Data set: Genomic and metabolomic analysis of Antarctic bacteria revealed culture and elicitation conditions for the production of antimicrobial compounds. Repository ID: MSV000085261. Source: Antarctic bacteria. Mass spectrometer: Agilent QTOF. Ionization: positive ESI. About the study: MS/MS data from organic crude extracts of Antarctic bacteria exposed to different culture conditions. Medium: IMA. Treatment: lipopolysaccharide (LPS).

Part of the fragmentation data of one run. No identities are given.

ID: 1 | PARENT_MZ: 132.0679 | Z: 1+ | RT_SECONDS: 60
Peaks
50.0242: 23, 51.0322: 100, 52.0379: 13, 63.0335: 9, 64.0293: 4

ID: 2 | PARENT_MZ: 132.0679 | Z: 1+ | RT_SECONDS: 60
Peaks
50.0240: 21, 51.0319: 100, 52.0262: 11, 52.0380: 22, 55.0463: 5, 61.0177: 5, 62.0251: 21, 66.0404: 7,
77.0525: 12

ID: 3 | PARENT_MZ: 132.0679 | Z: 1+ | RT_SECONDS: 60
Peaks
50.0237: 17, 51.0323: 100, 52.0351: 11, 62.0252: 14, 63.0331: 13, 74.0284: 5

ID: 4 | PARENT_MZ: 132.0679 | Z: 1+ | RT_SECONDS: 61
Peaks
50.0236: 23, 51.0320: 100, 52.0274: 5, 52.0342: 6, 62.0267: 12, 63.0336: 31, 74.0278: 7, 76.0335: 6,
77.0535: 8, 78.0486: 4, 79.0411: 5

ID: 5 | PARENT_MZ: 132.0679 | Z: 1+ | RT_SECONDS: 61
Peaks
50.0239: 16, 51.0319: 100, 52.0362: 12, 61.0175: 7, 77.0531: 5, 78.0595: 6

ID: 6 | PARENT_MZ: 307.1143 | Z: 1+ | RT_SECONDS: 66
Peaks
52.0111: 29, 56.0489: 9, 77.0291: 100, 78.0221: 27, 81.9495: 36, 92.9671: 28, 94.0152: 14, 95.0349: 9,
115.0480: 12, 117.0396: 44, 124.0058: 52, 127.0375: 60, 128.0298: 24, 134.0302: 23, 140.0347: 18, 143.0393: 11,
143.0560: 12, 147.9984: 26, 152.0257: 29, 154.0477: 14, 165.0488: 17, 174.9953: 17, 192.0433: 22, 205.0501: 12,
219.0505: 9, 233.0485: 18, 245.0571: 48, 246.0353: 19

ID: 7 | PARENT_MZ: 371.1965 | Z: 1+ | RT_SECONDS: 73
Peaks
53.0239: 6, 65.0210: 13, 69.0134: 18, 70.9921: 6, 77.0181: 5, 90.0194: 6, 91.0303: 100, 92.0335: 5,
103.0262: 4, 130.0296: 7, 131.0232: 5, 132.0468: 18, 133.0445: 6, 144.0258: 8, 159.0465: 31, 182.0349: 4,
221.0434: 5, 236.0650: 6

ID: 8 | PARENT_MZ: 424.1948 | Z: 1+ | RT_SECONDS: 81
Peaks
53.0248: 6, 55.0033: 28, 73.0099: 22, 78.0141: 43, 80.0283: 30, 106.0020: 9, 124.0076: 100, 196.0123: 4,
269.0379: 5

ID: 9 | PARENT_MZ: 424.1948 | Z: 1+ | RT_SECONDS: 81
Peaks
55.0023: 16, 67.0354: 5, 73.0073: 23, 78.0124: 37, 79.0169: 5, 80.0271: 29, 81.0309: 5, 84.0182: 4,
96.0175: 6, 105.9986: 17, 123.0436: 5, 124.0041: 100, 125.0088: 5, 126.0120: 4, 130.0306: 5, 131.0343: 4,
131.0473: 5, 196.0067: 12, 212.0028: 4, 240.0160: 4

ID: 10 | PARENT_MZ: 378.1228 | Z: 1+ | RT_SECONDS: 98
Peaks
89.0161: 11, 91.0306: 22, 103.0239: 7, 107.0199: 8, 119.0182: 8, 128.0282: 8, 154.0237: 8, 163.0112: 9,
165.0254: 19, 166.0285: 12, 187.9950: 7, 189.0060: 10, 190.0161: 100, 191.0190: 12, 192.0287: 7, 215.0013: 7,
216.0122: 38, 217.0173: 12, 218.0273: 7, 229.0130: 6, 280.0265: 6, 304.0233: 7, 305.0301: 17, 319.0287: 7,
330.0154: 9, 331.0226: 12, 332.0261: 17, 333.0340: 6

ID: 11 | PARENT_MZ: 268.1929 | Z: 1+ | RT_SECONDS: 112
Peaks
53.0382: 24, 66.0455: 12, 77.0377: 39, 79.0530: 8, 80.0512: 8, 81.0539: 8, 82.0617: 6, 90.0466: 9,
91.0530: 33, 92.0590: 7, 93.0561: 9, 104.0488: 13, 106.0663: 8, 107.0603: 23, 115.0512: 12, 116.0549: 13,
117.0562: 35, 118.0660: 38, 119.0610: 6, 127.0534: 9, 128.0609: 12, 139.0527: 12, 154.0650: 6, 166.0647: 32,
167.0710: 100, 168.0801: 40, 169.0866: 8, 183.0892: 14

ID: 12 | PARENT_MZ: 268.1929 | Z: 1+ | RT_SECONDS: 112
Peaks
51.0167: 11, 53.0321: 12, 64.0179: 9, 65.0314: 28, 66.0369: 11, 77.0300: 34, 80.0396: 22, 90.0366: 15,
91.0432: 57, 93.0445: 20, 106.0525: 10, 107.0482: 17, 115.0396: 8, 117.0436: 29, 118.0512: 100, 127.0368: 9,
128.0466: 33, 129.0531: 14, 130.0502: 13, 139.0365: 12, 140.0332: 10, 166.0455: 14, 167.0541: 67, 168.0601: 53,
169.0659: 25, 181.0560: 10, 182.0705: 13, 195.0630: 13

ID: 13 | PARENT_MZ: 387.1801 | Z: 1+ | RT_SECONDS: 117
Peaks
65.0312: 4, 77.0299: 55, 78.0323: 4, 79.0452: 41, 91.0436: 7, 103.0425: 11, 105.0583: 100, 106.0611: 8

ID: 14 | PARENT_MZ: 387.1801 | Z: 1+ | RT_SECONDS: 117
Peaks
65.0305: 5, 77.0303: 52, 78.0323: 6, 79.0455: 36, 91.0426: 6, 93.0572: 4, 103.0424: 19, 105.0583: 100,
106.0597: 8

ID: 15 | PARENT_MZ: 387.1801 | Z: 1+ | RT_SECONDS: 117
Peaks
51.0128: 4, 69.0218: 7, 77.0263: 67, 79.0422: 33, 91.0402: 8, 103.0415: 25, 105.0568: 100, 106.0588: 10

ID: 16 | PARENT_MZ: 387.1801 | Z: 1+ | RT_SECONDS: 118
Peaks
51.0163: 6, 65.0302: 6, 77.0301: 40, 78.0322: 5, 79.0449: 32, 91.0436: 5, 103.0413: 20, 105.0580: 100,
106.0603: 13

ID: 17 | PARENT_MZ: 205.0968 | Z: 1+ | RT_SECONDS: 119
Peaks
50.0108: 8, 51.0172: 38, 53.0317: 11, 63.0158: 25, 65.0308: 38, 66.0339: 17, 75.0154: 10, 77.0292: 100,
78.0327: 11, 88.0182: 6, 89.0280: 75, 90.0365: 32, 91.0426: 88, 102.0355: 5, 103.0442: 15, 114.0243: 19,
115.0404: 81, 116.0455: 15, 117.0421: 31, 118.0454: 6, 130.0497: 5, 140.0327: 8, 141.0401: 8, 142.0448: 7,
150.0272: 6

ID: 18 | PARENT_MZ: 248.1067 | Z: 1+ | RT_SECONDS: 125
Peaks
52.0247: 4, 53.0261: 5, 63.0145: 5, 65.0310: 12, 75.0129: 12, 76.0218: 7, 77.0294: 15, 78.0239: 7,
78.0371: 27, 79.0304: 5, 89.0274: 10, 91.0398: 4, 92.0489: 6, 101.0247: 6, 102.0337: 100, 103.0280: 6,
103.0368: 6, 128.0336: 61, 129.0424: 43, 130.0440: 13, 139.0366: 6, 176.0412: 5, 216.0544: 6

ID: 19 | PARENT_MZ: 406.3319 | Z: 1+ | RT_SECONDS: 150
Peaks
57.0798: 6, 65.0475: 4, 70.0773: 11, 88.0920: 4, 91.0700: 100, 92.0725: 11

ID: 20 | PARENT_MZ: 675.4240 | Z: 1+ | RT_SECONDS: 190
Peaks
69.0329: 100, 69.0668: 22, 81.0714: 9, 91.0567: 39, 107.0854: 31, 111.0461: 32, 119.0844: 66, 123.0464: 11,
135.0808: 18, 162.0849: 5, 163.0924: 11, 239.0789: 25, 246.1070: 25, 298.3134: 25, 389.2184: 22

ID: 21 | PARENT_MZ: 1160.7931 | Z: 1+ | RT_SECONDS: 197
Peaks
57.0353: 5, 59.0483: 7, 322.2007: 4, 439.2272: 5, 467.2774: 7, 592.3381: 6, 614.3460: 9, 626.3369: 7,
657.5059: 5, 673.3781: 6, 683.3702: 8, 684.3602: 6, 691.3969: 5, 785.5482: 4, 838.4556: 8, 870.6340: 4,
896.6503: 6, 914.6448: 5, 915.6425: 5, 967.6978: 10, 967.7260: 9, 968.7302: 6, 995.7035: 5, 1013.7128: 27,
1014.7233: 27, 1015.7170: 5, 1116.7655: 6, 1160.7888: 100

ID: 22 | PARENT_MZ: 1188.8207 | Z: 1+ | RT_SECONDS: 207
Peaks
332.1917: 4, 355.1987: 4, 360.2213: 4, 501.2630: 6, 549.3006: 3, 569.3450: 3, 597.4434: 4, 614.3628: 4,
627.3425: 4, 683.3654: 5, 691.3884: 6, 693.3967: 3, 722.4865: 3, 838.4719: 8, 880.6655: 3, 897.6681: 4,
898.6546: 5, 924.6700: 7, 942.6852: 6, 951.7090: 7, 995.7396: 7, 996.7338: 8, 997.7149: 4, 1041.7438: 19,
1042.7507: 15, 1144.8013: 8, 1145.7789: 6, 1188.8190: 100
